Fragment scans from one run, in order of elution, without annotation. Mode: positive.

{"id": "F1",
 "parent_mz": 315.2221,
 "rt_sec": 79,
 "peak_list": [[108.854, 7], [114.945, 6], [120.006, 7], [132.892, 6], [149.061, 6], [168.183, 6], [181.158, 8], [185.870, 7], [190.889, 5], [225.796, 5], [263.239, 5], [267.941, 10], [271.283, 6], [273.026, 6], [273.220, 12], [273.243, 7], [277.045, 6], [278.866, 6], [278.969, 5], [280.177, 9], [280.910, 6], [313.163, 7], [313.210, 10], [313.266, 7], [315.226, 100]]}

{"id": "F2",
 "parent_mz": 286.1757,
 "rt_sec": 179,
 "peak_list": [[51.004, 27], [69.041, 25], [98.987, 25], [129.056, 23], [129.078, 22], [138.094, 25], [159.070, 100], [160.073, 24], [172.076, 63], [173.082, 24], [184.077, 24], [185.081, 38], [186.055, 41], [188.034, 27], [188.083, 23], [196.077, 24], [201.079, 22], [203.979, 23], [205.953, 29], [208.063, 27], [213.046, 23], [240.239, 29], [267.158, 24], [268.175, 40], [268.255, 33], [269.999, 33], [284.130, 24], [284.333, 35]]}

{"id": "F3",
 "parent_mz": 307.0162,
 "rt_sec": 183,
 "peak_list": [[70.940, 7], [95.905, 6], [100.083, 6], [148.031, 7], [158.128, 6], [158.965, 7], [166.088, 6], [166.814, 5], [175.042, 7], [181.076, 5], [185.199, 6], [187.175, 7], [203.026, 16], [219.992, 19], [220.992, 7], [221.989, 11], [229.044, 7], [245.071, 6], [261.017, 20], [278.111, 9], [280.086, 7], [289.233, 6], [291.132, 6], [291.213, 7], [302.768, 6], [305.154, 10], [305.181, 8], [307.020, 100]]}

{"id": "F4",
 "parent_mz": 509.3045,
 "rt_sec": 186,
 "peak_list": [[158.965, 7], [177.117, 9], [179.106, 9], [181.051, 8], [190.899, 8], [198.038, 11], [214.874, 7], [238.764, 8], [262.099, 8], [265.141, 8], [266.152, 100], [266.229, 10], [267.157, 30], [268.148, 7], [269.175, 9], [273.100, 7], [284.163, 8], [305.200, 7], [316.167, 8], [322.146, 8], [323.225, 9], [347.114, 7], [348.264, 10], [387.198, 8], [446.103, 8], [451.668, 7], [481.217, 8], [506.337, 7]]}

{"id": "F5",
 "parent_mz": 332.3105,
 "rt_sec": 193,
 "peak_list": [[62.041, 8], [129.094, 7], [134.035, 7], [138.113, 8], [141.993, 7], [150.112, 8], [162.124, 9], [170.095, 20], [171.073, 9], [171.101, 16], [181.092, 7], [185.082, 14], [193.104, 9], [214.914, 8], [225.218, 7], [242.085, 7], [244.170, 100], [245.172, 29], [270.188, 10], [270.283, 7], [286.175, 14], [287.183, 9], [288.195, 8], [292.011, 8], [308.130, 9], [310.012, 7], [330.203, 27], [332.314, 69]]}

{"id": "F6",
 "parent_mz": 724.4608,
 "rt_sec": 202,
 "peak_list": [[134.999, 5], [149.130, 5], [179.881, 5], [259.131, 6], [260.128, 5], [273.712, 7], [310.272, 17], [311.233, 5], [327.197, 5], [348.114, 5], [352.151, 5], [388.093, 4], [392.921, 4], [409.162, 5], [417.292, 5], [427.178, 5], [435.239, 5], [436.465, 5], [437.191, 100], [438.194, 19], [438.245, 6], [439.202, 4], [443.417, 6], [490.700, 4], [519.300, 5], [559.389, 6], [582.225, 4], [604.060, 6]]}

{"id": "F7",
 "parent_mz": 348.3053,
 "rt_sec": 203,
 "peak_list": [[61.909, 19], [102.023, 18], [114.142, 18], [132.101, 21], [133.090, 24], [144.107, 17], [158.096, 18], [174.058, 18], [179.895, 21], [188.037, 18], [198.082, 16], [226.251, 17], [232.226, 20], [240.229, 17], [245.142, 17], [256.263, 100], [264.844, 17], [285.167, 20], [292.167, 22], [300.290, 54], [301.282, 18], [302.176, 17], [306.191, 16], [312.192, 17], [314.044, 16], [327.103, 18], [328.237, 19], [330.296, 26]]}

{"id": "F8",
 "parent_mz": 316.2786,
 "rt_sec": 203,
 "peak_list": [[119.885, 10], [129.957, 8], [130.070, 7], [132.063, 10], [152.957, 11], [159.035, 10], [159.070, 9], [162.053, 8], [173.133, 10], [174.053, 10], [175.059, 16], [198.049, 7], [198.090, 13], [199.103, 10], [211.093, 7], [214.914, 9], [222.212, 10], [228.112, 8], [246.946, 7], [275.919, 12], [290.809, 9], [296.196, 13], [296.236, 8], [298.133, 8], [309.036, 8], [314.145, 7], [314.212, 100], [316.278, 20]]}

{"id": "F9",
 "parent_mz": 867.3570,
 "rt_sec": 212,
 "peak_list": [[211.189, 2], [255.248, 2], [386.813, 2], [398.349, 2], [437.195, 5], [452.291, 2], [453.168, 100], [454.173, 26], [454.239, 3], [455.167, 14], [456.168, 3], [682.957, 2], [724.847, 2]]}

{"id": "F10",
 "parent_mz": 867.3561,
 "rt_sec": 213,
 "peak_list": [[135.009, 2], [147.935, 2], [279.940, 2], [283.259, 2], [289.211, 2], [325.954, 2], [331.031, 2], [437.194, 8], [453.006, 2], [453.167, 100], [454.170, 29], [455.167, 15], [456.177, 5], [457.173, 2], [576.117, 3], [597.284, 2], [769.799, 2], [843.118, 3]]}

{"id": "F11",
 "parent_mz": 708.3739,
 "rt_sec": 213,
 "peak_list": [[377.931, 2], [387.088, 2], [437.193, 100], [438.197, 34], [439.197, 13]]}

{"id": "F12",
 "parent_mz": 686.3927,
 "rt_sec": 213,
 "peak_list": [[159.079, 2], [184.077, 3], [227.818, 2], [270.185, 77], [271.188, 12], [272.201, 100], [273.203, 24], [274.209, 5], [437.193, 22], [438.190, 5]]}

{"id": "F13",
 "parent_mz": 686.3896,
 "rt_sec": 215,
 "peak_list": [[97.033, 2], [180.970, 2], [269.780, 2], [270.097, 4], [270.185, 64], [271.189, 22], [272.201, 100], [273.202, 38], [437.193, 6], [579.802, 2]]}

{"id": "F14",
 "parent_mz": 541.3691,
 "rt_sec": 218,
 "peak_list": [[270.185, 47], [271.188, 8], [272.201, 100], [273.204, 14], [437.192, 4]]}

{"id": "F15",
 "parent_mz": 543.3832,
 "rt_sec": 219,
 "peak_list": [[270.185, 25], [271.188, 6], [272.200, 100], [273.204, 19], [437.192, 4], [438.194, 3]]}

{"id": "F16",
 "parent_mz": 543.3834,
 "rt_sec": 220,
 "peak_list": [[270.184, 26], [271.188, 5], [272.200, 100], [273.203, 18], [274.203, 2], [437.191, 5], [438.196, 3], [507.503, 2]]}

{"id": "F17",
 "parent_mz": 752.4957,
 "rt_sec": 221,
 "peak_list": [[167.025, 5], [200.890, 5], [208.971, 7], [271.187, 3], [272.197, 4], [300.937, 5], [304.127, 4], [332.800, 3], [337.234, 20], [338.234, 4], [339.238, 3], [362.965, 3], [369.809, 3], [370.946, 3], [372.128, 5], [401.847, 4], [437.073, 5], [437.192, 100], [438.115, 3], [438.196, 35], [445.814, 3], [453.193, 3], [454.192, 4], [465.864, 3], [489.956, 4], [613.073, 4], [663.591, 3], [752.501, 4]]}

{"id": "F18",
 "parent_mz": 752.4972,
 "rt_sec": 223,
 "peak_list": [[143.029, 3], [211.235, 2], [212.086, 2], [270.179, 2], [277.021, 3], [307.182, 2], [317.066, 3], [328.145, 3], [336.874, 2], [337.234, 14], [338.237, 8], [338.271, 3], [338.300, 2], [339.246, 4], [339.372, 3], [351.965, 3], [386.993, 3], [387.318, 2], [436.786, 3], [437.193, 100], [437.297, 3], [438.198, 41], [439.194, 5], [453.175, 2], [501.768, 2], [591.225, 2], [644.777, 2], [708.091, 2]]}

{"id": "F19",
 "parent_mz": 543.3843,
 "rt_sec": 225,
 "peak_list": [[270.185, 27], [271.188, 6], [272.200, 100], [273.204, 21], [437.192, 2]]}

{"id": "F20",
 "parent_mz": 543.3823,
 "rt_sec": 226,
 "peak_list": [[270.186, 18], [271.189, 6], [272.201, 100], [273.204, 23], [437.192, 5]]}

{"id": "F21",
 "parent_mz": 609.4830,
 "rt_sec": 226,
 "peak_list": [[185.013, 9], [201.125, 9], [244.272, 10], [260.171, 9], [271.053, 9], [273.187, 9], [282.212, 11], [293.193, 9], [294.182, 14], [317.046, 9], [317.209, 8], [321.026, 10], [337.239, 40], [338.107, 10], [338.244, 11], [338.303, 100], [339.234, 10], [339.304, 20], [340.314, 12], [367.035, 10], [398.234, 8], [437.195, 15], [438.189, 17], [477.194, 10], [504.938, 9], [512.946, 9], [517.218, 10], [519.229, 12]]}

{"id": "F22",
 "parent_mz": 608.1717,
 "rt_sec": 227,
 "peak_list": [[139.950, 9], [186.920, 10], [233.180, 10], [241.809, 9], [249.977, 10], [261.163, 9], [272.884, 11], [292.118, 10], [294.181, 33], [303.043, 9], [305.020, 9], [320.998, 11], [337.194, 10], [337.235, 20], [338.303, 100], [338.905, 8], [349.028, 15], [372.977, 11], [403.153, 20], [429.424, 10], [437.155, 12], [437.184, 14], [469.971, 11], [502.184, 17], [503.178, 11], [507.126, 11], [521.167, 9], [567.226, 9]]}

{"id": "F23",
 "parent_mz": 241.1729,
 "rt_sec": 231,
 "peak_list": [[106.128, 6], [116.013, 7], [124.950, 7], [144.012, 6], [165.095, 8], [172.080, 6], [180.131, 7], [182.975, 6], [189.133, 8], [191.062, 7], [198.013, 6], [199.115, 7], [217.027, 6], [223.196, 10], [239.161, 12], [241.176, 100]]}

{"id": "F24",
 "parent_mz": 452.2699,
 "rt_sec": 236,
 "peak_list": [[84.948, 6], [135.118, 7], [149.138, 6], [165.996, 6], [233.071, 6], [280.260, 5], [281.270, 5], [309.236, 5], [310.017, 8], [310.992, 5], [311.258, 100], [312.260, 11], [313.277, 6], [323.222, 5], [324.228, 7], [338.301, 5], [341.250, 5], [349.246, 7], [355.071, 5], [360.899, 6], [366.941, 6], [369.228, 7], [376.262, 5], [381.261, 5], [410.207, 5], [425.503, 7], [449.363, 5], [452.265, 10]]}

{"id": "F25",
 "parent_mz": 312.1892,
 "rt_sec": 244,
 "peak_list": [[126.089, 38], [128.061, 37], [141.958, 39], [157.087, 40], [159.068, 82], [160.074, 38], [163.043, 33], [172.073, 36], [184.083, 43], [185.026, 44], [185.075, 91], [196.853, 36], [203.902, 41], [216.098, 51], [219.876, 36], [226.130, 50], [229.807, 37], [242.908, 40], [244.891, 34], [270.281, 56], [277.875, 46], [282.178, 39], [289.247, 37], [294.189, 40], [296.293, 36], [296.337, 83], [297.945, 44], [310.173, 100]]}

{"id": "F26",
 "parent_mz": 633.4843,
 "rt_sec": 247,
 "peak_list": [[55.073, 6], [112.008, 8], [175.060, 10], [177.112, 9], [214.087, 6], [260.164, 10], [276.934, 11], [278.271, 11], [286.995, 6], [313.083, 6], [318.219, 7], [319.222, 6], [320.194, 52], [320.997, 8], [321.201, 7], [338.302, 100], [338.355, 6], [339.305, 19], [350.023, 7], [368.876, 7], [415.097, 8], [534.133, 6], [547.097, 8], [557.012, 6], [586.946, 8], [608.005, 7], [630.171, 10], [631.158, 6]]}

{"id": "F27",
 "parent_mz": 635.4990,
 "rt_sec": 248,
 "peak_list": [[74.002, 9], [214.947, 7], [221.137, 8], [233.183, 6], [240.171, 6], [251.034, 8], [260.168, 12], [276.928, 10], [294.943, 14], [318.179, 8], [320.194, 28], [320.242, 6], [321.192, 9], [322.328, 8], [323.089, 6], [323.200, 8], [324.310, 6], [331.860, 7], [335.823, 7], [338.302, 100], [339.308, 25], [342.135, 6], [390.146, 7], [488.085, 7], [500.823, 7], [503.271, 6], [536.085, 7], [605.960, 7]]}

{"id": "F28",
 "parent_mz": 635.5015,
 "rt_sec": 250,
 "peak_list": [[112.033, 10], [155.133, 9], [171.058, 8], [176.067, 12], [177.104, 10], [260.163, 17], [261.165, 9], [280.159, 9], [289.004, 13], [290.996, 11], [294.945, 14], [298.218, 9], [318.184, 15], [319.110, 9], [320.197, 21], [337.093, 8], [338.301, 100], [339.308, 25], [346.999, 9], [362.915, 8], [379.859, 12], [403.120, 12], [415.122, 8], [422.299, 12], [492.112, 11], [492.823, 10], [594.538, 12], [598.299, 8]]}

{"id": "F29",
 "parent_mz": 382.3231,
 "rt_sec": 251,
 "peak_list": [[95.085, 8], [137.025, 8], [192.008, 8], [204.989, 8], [208.000, 9], [223.874, 9], [235.956, 9], [247.247, 8], [254.089, 8], [267.132, 7], [271.079, 9], [276.935, 9], [284.318, 8], [285.174, 7], [298.212, 8], [300.298, 9], [325.950, 8], [328.191, 10], [331.056, 8], [338.146, 7], [341.208, 8], [343.959, 8], [355.697, 8], [359.976, 8], [360.245, 8], [365.410, 9], [380.297, 8], [382.328, 100]]}

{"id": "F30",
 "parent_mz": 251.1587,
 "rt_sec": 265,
 "peak_list": [[97.936, 6], [115.954, 6], [121.101, 6], [128.951, 6], [135.117, 6], [155.105, 6], [156.030, 8], [156.147, 7], [170.005, 5], [172.116, 7], [173.138, 6], [177.106, 5], [188.872, 5], [192.007, 7], [194.097, 5], [194.933, 7], [199.021, 6], [205.187, 7], [209.943, 5], [219.214, 6], [228.914, 7], [231.992, 7], [232.074, 8], [235.173, 7], [238.102, 8], [249.098, 6], [249.158, 6], [251.161, 100]]}

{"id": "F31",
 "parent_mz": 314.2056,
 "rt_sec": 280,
 "peak_list": [[159.069, 17], [160.079, 10], [171.996, 9], [172.080, 11], [174.053, 10], [175.060, 22], [176.070, 10], [177.051, 9], [185.096, 12], [186.088, 10], [188.071, 25], [189.004, 12], [214.760, 13], [228.106, 9], [240.097, 9], [273.186, 10], [286.180, 10], [292.230, 12], [294.759, 9], [295.980, 9], [296.326, 14], [296.819, 9], [304.749, 9], [311.813, 9], [312.194, 41], [312.231, 100], [312.287, 10], [312.326, 11]]}

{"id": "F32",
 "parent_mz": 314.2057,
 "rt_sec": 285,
 "peak_list": [[66.026, 6], [93.063, 6], [140.084, 6], [146.058, 15], [159.068, 18], [160.081, 8], [161.095, 6], [172.075, 36], [173.088, 7], [174.057, 11], [174.088, 7], [175.063, 11], [177.950, 6], [188.072, 6], [192.911, 6], [201.037, 7], [202.087, 6], [207.960, 7], [214.128, 8], [225.111, 7], [253.969, 7], [296.295, 6], [296.338, 8], [298.213, 7], [312.198, 11], [312.231, 52], [312.290, 8], [314.209, 100]]}

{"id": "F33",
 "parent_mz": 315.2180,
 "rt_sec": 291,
 "peak_list": [[146.062, 38], [159.076, 20], [160.071, 17], [166.149, 18], [171.009, 16], [172.075, 16], [174.053, 16], [175.060, 87], [176.064, 27], [185.083, 17], [185.113, 16], [188.073, 20], [198.092, 15], [200.009, 16], [209.005, 16], [242.970, 20], [256.034, 17], [273.249, 16], [287.292, 20], [293.912, 21], [296.328, 16], [302.049, 20], [308.257, 17], [309.911, 16], [312.231, 21], [312.671, 16], [313.204, 32], [313.235, 100]]}

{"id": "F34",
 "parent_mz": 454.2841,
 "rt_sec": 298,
 "peak_list": [[101.057, 5], [155.008, 6], [156.101, 5], [158.965, 5], [194.235, 5], [198.055, 5], [216.056, 7], [241.236, 6], [250.827, 5], [251.975, 5], [261.871, 7], [282.271, 5], [289.915, 5], [310.981, 6], [313.203, 5], [313.274, 100], [314.273, 21], [323.234, 10], [341.231, 6], [341.845, 6], [367.876, 6], [389.907, 8], [393.242, 12], [404.336, 5], [413.267, 5], [434.278, 6], [436.278, 20], [437.282, 13]]}

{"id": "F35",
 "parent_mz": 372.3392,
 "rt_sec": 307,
 "peak_list": [[65.889, 25], [68.031, 25], [129.088, 100], [146.075, 28], [157.891, 25], [165.970, 35], [198.128, 24], [244.801, 31], [245.075, 26], [270.278, 47], [271.283, 81], [271.309, 30], [276.079, 28], [276.313, 27], [286.224, 24], [288.290, 25], [289.083, 36], [311.182, 25], [311.230, 33], [312.151, 25], [312.186, 37], [314.214, 26], [317.769, 34], [330.934, 26], [331.988, 27], [369.259, 27], [370.189, 41], [370.713, 30]]}

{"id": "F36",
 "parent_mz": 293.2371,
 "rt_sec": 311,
 "peak_list": [[99.033, 6], [114.094, 7], [129.171, 7], [129.871, 5], [140.107, 7], [149.028, 5], [153.129, 6], [158.965, 6], [159.066, 6], [159.867, 5], [160.133, 100], [161.137, 10], [203.105, 6], [212.979, 6], [215.972, 5], [233.980, 9], [235.867, 7], [242.136, 5], [243.898, 7], [251.195, 6], [261.025, 5], [267.904, 7], [273.214, 31], [273.890, 5], [276.161, 8], [276.961, 9], [291.208, 12], [291.295, 6]]}

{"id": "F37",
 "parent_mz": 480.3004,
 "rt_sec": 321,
 "peak_list": [[98.987, 4], [135.115, 4], [142.024, 4], [155.007, 7], [165.166, 4], [167.926, 5], [173.026, 11], [203.090, 4], [206.036, 4], [216.057, 4], [265.251, 4], [267.269, 5], [276.160, 15], [308.291, 15], [326.805, 6], [337.184, 4], [339.288, 100], [340.294, 15], [341.290, 9], [404.927, 5], [411.226, 4], [411.714, 5], [419.255, 9], [420.265, 3], [434.895, 4], [462.297, 27], [463.296, 6], [480.306, 48]]}

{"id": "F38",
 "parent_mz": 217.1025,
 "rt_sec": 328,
 "peak_list": [[62.931, 6], [93.071, 5], [116.003, 5], [119.084, 5], [134.999, 6], [137.061, 7], [142.120, 5], [145.123, 6], [147.033, 6], [174.042, 8], [175.059, 7], [176.075, 6], [177.000, 6], [188.077, 5], [190.225, 6], [192.170, 7], [192.993, 6], [196.034, 7], [197.086, 5], [206.089, 6], [215.051, 5], [215.094, 5], [217.105, 100]]}

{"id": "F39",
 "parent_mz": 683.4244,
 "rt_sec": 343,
 "peak_list": [[135.001, 7], [156.078, 7], [162.945, 8], [230.127, 8], [245.113, 9], [284.263, 6], [294.245, 7], [304.966, 7], [317.905, 6], [320.162, 7], [391.199, 8], [399.232, 6], [408.899, 6], [414.937, 8], [415.269, 7], [421.206, 7], [455.383, 6], [505.092, 7], [530.944, 7], [548.928, 6], [550.216, 7], [574.806, 6], [583.444, 7], [609.617, 6], [663.450, 7], [670.453, 6], [681.509, 6], [683.430, 100]]}

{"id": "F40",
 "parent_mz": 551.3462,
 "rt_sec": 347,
 "peak_list": [[137.942, 54], [171.053, 50], [171.092, 59], [186.082, 59], [187.053, 71], [199.089, 67], [203.189, 51], [208.014, 60], [282.906, 54], [311.194, 55], [324.829, 51], [350.845, 58], [350.909, 62], [425.206, 55], [427.820, 54], [433.096, 63], [461.976, 53], [483.506, 65], [497.755, 58], [501.847, 56], [510.010, 56], [514.613, 58], [519.023, 77], [527.000, 53], [532.275, 53], [533.010, 51], [544.608, 55], [549.353, 100]]}

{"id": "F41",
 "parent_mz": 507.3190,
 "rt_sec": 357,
 "peak_list": [[109.847, 37], [111.052, 41], [122.100, 47], [138.092, 39], [142.059, 44], [167.105, 44], [184.105, 37], [188.969, 62], [200.105, 37], [248.024, 40], [278.106, 38], [284.924, 36], [302.176, 43], [304.189, 35], [319.840, 42], [354.715, 57], [372.056, 37], [381.188, 38], [382.125, 49], [386.192, 40], [389.774, 38], [409.200, 39], [421.223, 100], [436.828, 39], [452.685, 35], [464.874, 39], [480.372, 36], [501.324, 39]]}

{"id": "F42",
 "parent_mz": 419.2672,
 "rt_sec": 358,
 "peak_list": [[149.016, 83], [162.049, 72], [164.959, 68], [172.935, 66], [181.099, 89], [223.886, 68], [233.922, 70], [259.725, 81], [293.131, 70], [296.892, 85], [297.815, 100], [302.936, 83], [319.239, 100], [333.215, 87], [333.982, 68], [343.337, 94], [344.884, 81], [360.053, 72], [361.315, 70], [362.208, 89], [377.189, 75], [383.390, 94], [384.076, 66], [393.859, 72], [417.144, 81], [417.310, 68], [417.741, 81]]}

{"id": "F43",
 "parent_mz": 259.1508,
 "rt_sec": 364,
 "peak_list": [[90.948, 19], [101.065, 22], [105.006, 24], [110.989, 21], [128.048, 27], [146.066, 20], [158.061, 39], [159.050, 47], [160.049, 26], [163.071, 21], [175.064, 61], [182.053, 22], [196.078, 27], [198.911, 27], [212.107, 19], [215.111, 25], [236.945, 20], [238.095, 26], [240.098, 19], [243.098, 19], [257.100, 100], [257.190, 19], [257.247, 19]]}

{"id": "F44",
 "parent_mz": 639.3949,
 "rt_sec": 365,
 "peak_list": [[142.061, 85], [222.027, 66], [258.742, 63], [292.234, 60], [295.283, 84], [314.847, 59], [315.193, 56], [342.899, 60], [364.158, 71], [420.198, 72], [421.945, 68], [438.903, 56], [483.750, 59], [495.727, 88], [514.301, 57], [523.274, 65], [523.788, 60], [528.810, 68], [528.938, 66], [545.907, 65], [554.298, 100], [555.306, 62], [571.691, 54], [574.363, 66], [594.260, 62], [635.457, 74], [637.324, 54], [637.796, 68]]}

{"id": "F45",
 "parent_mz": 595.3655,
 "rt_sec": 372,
 "peak_list": [[70.944, 51], [87.121, 47], [87.897, 50], [177.113, 47], [183.102, 46], [198.939, 47], [199.090, 55], [261.879, 49], [266.140, 47], [269.142, 54], [271.150, 58], [301.142, 51], [323.303, 46], [331.171, 49], [337.918, 48], [349.003, 72], [359.085, 58], [470.259, 52], [472.254, 53], [480.981, 48], [509.264, 53], [534.496, 47], [538.889, 52], [558.016, 47], [590.431, 100], [592.434, 55], [593.448, 80], [593.505, 46]]}

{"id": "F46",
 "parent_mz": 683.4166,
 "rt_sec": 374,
 "peak_list": [[158.057, 73], [193.051, 65], [220.941, 67], [264.970, 65], [265.184, 78], [271.153, 84], [287.007, 68], [292.242, 71], [320.226, 84], [435.227, 70], [439.158, 100], [445.927, 79], [449.792, 81], [455.358, 83], [465.842, 62], [498.097, 70], [498.910, 71], [506.960, 68], [547.468, 84], [613.339, 62], [617.441, 73], [617.822, 68], [620.000, 90], [621.829, 63], [646.764, 63], [649.525, 63], [661.440, 62], [680.461, 63]]}

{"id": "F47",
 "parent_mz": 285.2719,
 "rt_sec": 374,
 "peak_list": [[53.919, 30], [82.070, 28], [100.028, 28], [125.129, 24], [130.065, 22], [133.059, 23], [135.096, 21], [135.112, 24], [143.080, 23], [146.062, 66], [157.088, 22], [167.183, 26], [175.061, 65], [180.974, 26], [181.158, 21], [186.054, 100], [187.060, 23], [188.072, 40], [205.127, 24], [206.866, 26], [223.206, 25], [228.015, 26], [244.173, 24], [246.299, 28], [247.199, 23], [249.089, 27], [253.125, 26], [282.130, 22]]}

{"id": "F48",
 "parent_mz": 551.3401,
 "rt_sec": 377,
 "peak_list": [[161.844, 70], [166.025, 70], [171.059, 72], [186.090, 79], [195.066, 72], [199.093, 70], [216.099, 87], [218.081, 77], [222.998, 87], [246.858, 66], [291.946, 72], [303.162, 74], [306.142, 70], [312.212, 79], [405.239, 74], [411.245, 74], [424.287, 66], [438.041, 72], [482.059, 75], [495.529, 70], [518.288, 82], [518.389, 100], [529.086, 70], [530.281, 69], [533.001, 74], [543.703, 100], [549.294, 69], [549.499, 69]]}

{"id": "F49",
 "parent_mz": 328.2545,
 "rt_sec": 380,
 "peak_list": [[144.914, 20], [146.059, 23], [159.073, 20], [160.070, 23], [160.138, 16], [161.066, 24], [163.057, 18], [166.166, 23], [172.076, 22], [173.082, 24], [184.074, 29], [185.081, 18], [214.902, 26], [232.969, 19], [243.080, 27], [245.896, 20], [267.270, 23], [268.845, 16], [270.109, 19], [285.282, 35], [286.281, 21], [289.030, 19], [313.194, 16], [326.244, 100], [326.303, 23]]}

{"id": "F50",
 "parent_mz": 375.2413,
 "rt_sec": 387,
 "peak_list": [[120.043, 79], [124.039, 90], [162.052, 64], [187.090, 71], [197.077, 74], [209.102, 100], [229.881, 64], [261.094, 98], [280.891, 62], [315.188, 81], [320.127, 74], [326.340, 69], [332.864, 60], [336.121, 95], [354.346, 86]]}

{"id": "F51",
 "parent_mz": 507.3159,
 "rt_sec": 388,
 "peak_list": [[140.088, 47], [223.004, 46], [226.213, 36], [237.084, 53], [243.117, 39], [245.138, 41], [253.182, 49], [258.893, 41], [270.992, 46], [275.974, 45], [296.897, 40], [303.876, 50], [304.196, 100], [317.008, 41], [333.991, 45], [381.182, 98], [399.146, 43], [406.887, 43], [410.088, 46], [420.150, 37], [431.933, 38], [434.169, 41], [462.199, 38], [467.174, 51], [467.445, 38], [487.887, 52], [504.325, 37], [504.821, 43]]}

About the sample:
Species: Pseudomonas
Mass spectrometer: maXis
Study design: Pseudomonas isolates from human cystic fibrosis lungs were cultured and extracted with ethyl acetate or methanol for metabolomics. Controls are solvent or medium blanks. The design compares extraction solvents across isolates.
Preparation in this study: Bacterial cultures extracted with ethyl acetate or methanol; LC-MS on a maXis qTOF.
Extract: ethyl acetate
Dataset: Pseudomonas Isolates HumanLung CF
